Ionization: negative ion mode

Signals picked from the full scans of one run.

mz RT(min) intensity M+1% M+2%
442.987 1.29 1.2e1 - -
152.893 1.29 3.2e1 - -
528.013 1.29 1.5e1 - -
132.866 1.29 7.9e0 - -
341.103 1.30 2.0e1 - -
142.998 1.30 1.1e1 - -
890.929 1.31 2.7e1 - -
1140.245 1.31 2.2e1 - -
430.950 1.31 1.1e1 - -
494.949 1.31 1.1e1 - -
705.055 1.32 3.7e1 30 -
862.147 1.32 3.4e1 - -
542.004 1.32 2.2e1 - -
128.034 1.32 1.7e1 - -
446.919 1.32 6.1e0 - -
743.015 1.33 4.2e1 - -
272.093 1.33 3.8e1 - -
266.915 1.33 8.6e0 - -
195.033 1.34 4.0e1 - -
869.929 1.34 2.9e1 - -
689.061 1.34 1.8e1 - -
1118.048 1.34 1.3e1 - -
354.060 1.34 1.1e1 - -
1142.046 1.34 9.1e0 - -
834.961 1.34 3.7e1 - -
1100.050 1.34 3.2e1 54 -
509.922 1.34 2.6e1 - -
527.961 1.34 2.4e1 - -
288.063 1.34 1.0e1 - -
747.042 1.34 7.1e0 - -
227.022 1.35 4.0e1 - -
290.977 1.35 3.3e1 - -
179.998 1.35 3.2e1 - -
767.984 1.35 2.6e1 - -
195.970 1.35 2.5e1 - -
1138.002 1.35 2.3e1 61 -
410.942 1.35 1.6e1 - -
183.012 1.35 1.5e1 - -
1423.141 1.36 4.2e1 - -
1436.087 1.36 2.3e1 - -
639.101 1.36 1.3e1 - -
162.989 1.36 1.3e1 - -
1534.029 1.36 8.1e0 - -
813.963 1.36 7.1e0 - -
345.908 1.37 4.1e1 - -
867.929 1.37 3.8e1 - -
527.948 1.37 1.9e1 - -
226.881 1.37 1.6e1 - -
797.032 1.37 1.3e1 - -
240.998 1.38 2.9e1 - -
1160.076 1.38 2.0e1 - -
1250.192 1.38 1.3e1 - -
128.929 1.38 9.3e0 - -
116.925 1.38 8.9e0 - -
1438.102 1.39 1.9e1 - -
145.050 1.39 1.6e1 - -
540.911 1.39 1.5e1 - -
609.878 1.39 1.2e1 - -
360.530 1.39 1.2e1 - -
290.983 1.40 4.1e1 - -
554.920 1.40 2.3e1 - -
1058.125 1.40 1.8e1 - -
820.161 1.40 1.5e1 - -
836.965 1.40 1.3e1 - -
849.931 1.40 1.1e1 - -
186.860 1.40 9.7e0 - -
966.901 1.40 9.1e0 - -
428.949 1.40 3.6e1 - -
520.067 1.40 1.7e1 - -
1176.015 1.40 1.0e1 - -
640.106 1.40 5.6e0 - -
1691.274 1.41 4.3e1 - -
508.913 1.41 2.9e1 - -
691.030 1.41 2.9e1 - -
602.983 1.41 1.7e1 - -
722.041 1.41 1.3e1 - -
566.046 1.41 1.2e1 - -
1818.102 1.41 1.1e1 - -
526.929 1.41 1.0e1 - -
1103.052 1.41 1.0e1 - -
1056.134 1.42 3.7e1 - -
555.920 1.42 1.7e1 - -
1797.162 1.42 9.1e0 - -
790.985 1.42 7.1e0 - -
687.092 1.43 2.7e1 - -
1425.090 1.43 1.8e1 - -
778.997 1.43 1.2e1 - -
455.992 1.44 3.8e1 - -
1102.017 1.44 1.7e1 - -
520.075 1.44 1.0e1 - -
1078.047 1.45 3.2e1 - -
438.979 1.45 3.2e1 - -
477.974 1.45 1.7e1 - -
1155.007 1.45 1.4e1 - -
1407.160 1.45 1.2e1 - -
427.991 1.45 1.0e1 - -
308.068 1.45 2.9e1 - -
357.012 1.45 2.0e1 - -
1438.079 1.45 1.7e1 - -
651.980 1.45 1.5e1 - -
725.041 1.45 9.1e0 - -
1429.199 1.46 1.9e1 - -
330.038 1.46 1.8e1 - -
661.053 1.46 1.3e1 - -
592.873 1.46 1.0e1 - -
458.951 1.47 3.1e1 - -
338.064 1.47 3.1e1 - -
817.964 1.47 2.9e1 - -
651.114 1.47 2.5e1 - -
1161.060 1.47 1.0e1 - -
1692.257 1.48 4.1e1 - -
554.921 1.48 3.8e1 38 -
160.005 1.48 2.4e1 - -
390.039 1.48 1.8e1 - -
792.973 1.48 1.5e1 - -
145.053 1.48 1.2e1 - -
179.045 1.49 3.2e1 - -
668.069 1.49 2.4e1 - -
1054.167 1.49 9.1e0 - -
308.076 1.50 3.5e1 - -
706.073 1.50 2.1e1 - -
840.143 1.50 2.1e1 - -
183.014 1.50 1.4e1 - -
913.261 1.50 1.2e1 - -
1054.122 1.50 1.2e1 - -
540.909 1.51 1.7e1 - -
813.945 1.51 1.2e1 - -
459.947 1.51 1.6e1 - -
1059.093 1.52 1.8e1 - -
807.933 1.52 1.8e1 - -
1077.067 1.53 3.7e1 - -
389.041 1.54 1.9e1 - -
399.990 1.54 1.8e1 - -
479.958 1.54 1.7e1 - -
477.962 1.54 1.5e1 - -
813.978 1.54 1.5e1 - -
116.929 1.54 9.9e0 - -
1198.147 1.55 3.8e1 - -
760.982 1.55 1.7e1 - -
103.921 1.55 8.1e0 - -
899.083 1.56 3.5e1 - -
607.905 1.56 3.2e1 - -
359.617 1.56 1.4e1 - -
360.545 1.56 1.2e1 - -
487.904 1.56 1.0e1 - -
891.165 1.56 3.0e1 - -
720.062 1.56 1.8e1 - -
111.010 1.56 1.1e1 - -
209.891 1.56 1.0e1 - -
1380.162 1.57 4.1e1 - -
493.937 1.57 2.7e1 - -
639.098 1.57 1.8e1 - -
509.899 1.57 1.7e1 - -
184.870 1.57 1.5e1 - -
1152.986 1.58 3.1e1 94 -
1102.024 1.58 2.5e1 - -
1381.143 1.58 2.1e1 86 -
452.946 1.59 2.3e1 - -
609.892 1.59 2.1e1 - -
546.851 1.59 1.5e1 - -
429.958 1.59 1.4e1 - -
101.020 1.59 9.1e0 - -
869.925 1.60 3.4e1 - -
522.997 1.60 1.9e1 - -
276.980 1.60 1.7e1 - -
454.947 1.60 1.3e1 - -
399.998 1.61 2.1e1 - -
410.946 1.61 2.1e1 - -
871.943 1.61 1.7e1 83 -
1167.979 1.61 1.4e1 - -
483.901 1.61 1.2e1 - -
229.023 1.61 1.2e1 - -
508.898 1.62 4.1e1 - -
278.066 1.62 4.0e1 - -
360.536 1.62 1.4e1 - -
105.960 1.62 7.1e0 - -
419.953 1.62 5.3e0 - -
485.903 1.62 1.8e1 - -
526.916 1.62 1.3e1 - -
275.933 1.62 8.6e0 - -
774.964 1.63 3.7e1 - -
363.022 1.63 1.9e1 - -
134.974 1.63 1.6e1 - -
1530.989 1.63 1.1e1 - -
137.010 1.64 4.1e1 - -
1528.019 1.64 2.5e1 - -
799.010 1.64 1.9e1 - -
128.933 1.64 1.4e1 - -
183.012 1.64 1.4e1 - -
1142.031 1.64 8.1e0 - -
686.924 1.64 6.9e0 - -
197.027 1.64 6.1e0 - -
661.056 1.65 3.3e1 - -
1154.003 1.65 3.1e1 - -
477.943 1.65 1.3e1 - -
1181.931 1.65 1.0e1 - -
1252.209 1.65 8.8e0 - -
1137.984 1.66 3.7e1 - -
1250.202 1.66 2.2e1 - -
358.860 1.66 2.1e1 - -
359.620 1.66 2.1e1 - -
162.985 1.66 1.7e1 - -
116.925 1.66 1.1e1 - -
105.960 1.66 7.1e0 - -
606.859 1.67 3.2e1 - -
836.948 1.67 2.7e1 - -
145.051 1.67 2.2e1 - -
1166.964 1.67 1.6e1 - -
183.016 1.67 1.5e1 - -
346.812 1.67 3.4e1 - -
1098.077 1.67 3.2e1 - -
1527.000 1.67 2.9e1 93 -
838.967 1.67 2.1e1 - -
1156.025 1.67 2.0e1 - -
721.071 1.67 2.0e1 - -
162.991 1.67 1.7e1 - -
1095.093 1.67 1.6e1 - -
118.011 1.67 1.3e1 - -
359.225 1.68 4.1e1 - -
1093.117 1.68 3.3e1 - -
359.770 1.68 3.0e1 - -
1103.096 1.68 1.5e1 - -
117.017 1.68 1.4e1 - -
1078.057 1.69 2.1e1 - -
1173.050 1.69 1.7e1 - -
552.038 1.69 1.4e1 - -
1158.039 1.69 1.0e1 - -
1513.990 1.69 9.1e0 - -
1062.949 1.69 5.1e0 - -
606.873 1.70 3.2e1 - -
1489.032 1.70 2.4e1 - -
835.977 1.70 2.4e1 - -
836.972 1.70 2.4e1 34 -
145.046 1.70 2.1e1 - -
1209.976 1.70 1.8e1 - -
820.142 1.70 1.5e1 - -
164.967 1.70 1.5e1 - -
119.033 1.70 1.2e1 - -
893.155 1.70 1.2e1 - -
765.968 1.71 4.3e1 - -
475.946 1.71 2.9e1 - -
693.006 1.72 1.5e1 - -
509.899 1.72 1.5e1 - -
441.964 1.72 1.0e1 - -
508.905 1.73 4.1e1 - -
761.005 1.73 1.7e1 - -
552.054 1.73 1.7e1 - -
226.878 1.73 2.3e1 - -
528.949 1.73 1.6e1 - -
871.932 1.73 1.1e1 - -
607.907 1.74 3.8e1 - -
524.930 1.75 6.1e0 - -
905.858 1.75 5.1e0 - -
152.895 1.76 3.2e1 - -
840.889 1.76 1.4e1 - -
412.950 1.76 1.2e1 - -
971.184 1.77 1.1e1 - -
458.939 1.78 2.3e1 - -
196.889 1.78 1.1e1 - -
454.948 1.78 1.0e1 - -
477.962 1.78 8.1e0 - -
990.204 1.78 1.9e1 - -
103.921 1.78 8.2e0 - -
102.944 1.81 1.0e1 - -
128.037 1.82 2.2e1 - -
161.041 1.83 5.8e0 - -
120.996 1.84 1.4e1 - -
928.266 1.84 3.0e0 - -
111.007 1.84 5.1e0 - -
162.890 1.86 5.1e0 - -
352.007 1.87 3.1e1 - -
337.062 1.87 6.1e0 - -
134.869 1.87 4.1e0 - -
633.125 1.89 2.3e1 - -
161.050 1.89 7.1e0 - -
306.075 1.89 4.2e1 - -
635.087 1.89 2.7e1 - -
378.022 1.89 1.2e1 - -
117.021 1.89 1.1e1 - -
143.044 1.89 4.1e0 - -
667.061 1.90 3.7e1 - -
1007.293 1.90 4.1e0 - -
206.907 1.90 3.0e0 - -
614.134 1.91 3.6e1 - -
809.249 1.91 1.9e1 - -
791.240 1.91 1.6e1 - -
895.226 1.91 1.5e1 - -
620.018 1.91 1.4e1 - -
254.090 1.91 6.9e0 - -
133.015 1.91 6.4e0 - -
146.939 1.91 4.9e0 - -
172.956 1.92 1.4e1 - -
100.041 1.93 2.0e1 - -
156.895 1.94 6.1e0 - -
520.082 1.95 3.1e1 - -
102.950 1.95 1.5e1 - -
142.049 1.95 1.1e1 - -
113.018 1.95 7.1e0 - -
159.890 1.96 4.1e0 - -
101.025 1.96 3.0e0 - -
178.049 1.97 1.9e1 - -
130.085 1.98 2.8e1 - -
390.050 1.98 2.1e1 - -
260.022 1.98 1.9e1 - -
128.032 1.98 9.1e0 - -
1060.335 2.00 6.1e0 - -
1241.391 2.00 1.4e1 - -
138.012 2.00 7.1e0 - -
935.280 2.00 7.1e0 - -
520.075 2.02 4.2e1 - -
1160.838 2.02 1.7e1 76 -
102.946 2.03 1.5e1 - -
1160.316 2.03 1.2e1 - -
146.936 2.03 9.0e0 - -
118.993 2.03 5.1e0 - -
1007.277 2.04 2.4e1 - -
183.016 2.04 1.4e1 - -
113.018 2.04 1.0e1 - -
927.266 2.04 6.1e0 - -
162.057 2.05 1.2e1 - -
230.014 2.06 1.6e1 - -
261.993 2.06 1.0e1 - -
1547.385 2.06 6.1e0 - -
682.131 2.06 2.6e1 - -
1313.894 2.06 1.4e1 - -
1079.818 2.07 1.1e1 - -
668.121 2.07 5.1e0 - -
306.073 2.08 2.1e1 - -
565.045 2.08 1.6e1 - -
926.253 2.08 1.3e1 - -
492.057 2.08 5.5e0 - -
1079.302 2.09 2.2e1 - -
1619.958 2.09 1.6e1 - -
1620.480 2.10 1.0e1 - -
160.892 2.10 6.1e0 - -
1232.337 2.12 1.0e1 - -
835.214 2.12 9.1e0 - -
1387.421 2.12 7.1e0 - -
1007.802 2.12 5.1e0 - -
520.076 2.13 3.5e1 - -
132.868 2.13 9.1e0 - -
1538.924 2.15 1.2e1 - -
116.928 2.16 1.4e1 - -
393.015 2.16 5.1e0 - -
208.059 2.17 2.2e1 - -
1844.537 2.17 6.1e0 - -
1692.488 2.17 6.1e0 - -
1845.571 2.19 6.1e0 - -
1079.794 2.19 4.1e0 - -
161.044 2.20 2.9e1 - -
479.027 2.20 1.3e1 - -
926.263 2.20 8.1e0 - -
119.036 2.20 7.1e0 - -
686.188 2.21 3.0e0 - -
103.918 2.22 1.2e1 - -
152.902 2.23 1.4e1 - -
135.043 2.24 1.4e1 - -
141.013 2.24 6.1e0 - -
173.871 2.24 3.0e0 - -
118.987 2.26 4.1e0 - -
183.010 2.27 1.7e1 - -
612.143 2.27 1.2e1 - -
1167.829 2.27 8.0e0 - -
777.216 2.29 2.3e1 - -
797.981 2.29 8.5e0 - -
206.969 2.30 7.1e0 - -
139.036 2.31 1.3e1 - -
446.021 2.32 3.4e1 - -
401.016 2.32 2.4e1 - -
153.016 2.32 7.1e0 - -
538.103 2.33 3.5e1 - -
634.053 2.33 7.7e0 - -
134.986 2.34 9.4e0 - -
284.124 2.36 3.4e1 - -
162.890 2.36 5.1e0 - -
116.926 2.37 2.0e1 - -
348.091 2.38 1.7e1 - -
420.085 2.38 1.1e1 - -
112.984 2.39 5.1e0 - -
119.047 2.41 3.2e1 - -
367.064 2.42 3.5e1 - -
246.034 2.42 2.4e1 - -
385.102 2.42 1.7e1 - -
147.045 2.43 2.3e1 - -
357.085 2.44 3.3e1 - -
398.003 2.45 5.1e0 - -
611.136 2.46 3.9e1 - -
645.084 2.46 4.1e0 - -
161.043 2.47 2.4e1 - -
565.041 2.47 1.2e1 - -
372.029 2.49 1.2e1 - -
102.945 2.49 1.8e1 - -
819.251 2.49 6.1e0 - -
1327.904 2.49 4.1e0 - -
118.994 2.50 7.1e0 - -
103.918 2.54 1.0e1 - -
125.019 2.55 1.8e1 - -
103.054 2.56 1.4e1 - -
339.092 2.57 3.6e1 - -
315.958 2.57 2.5e1 - -
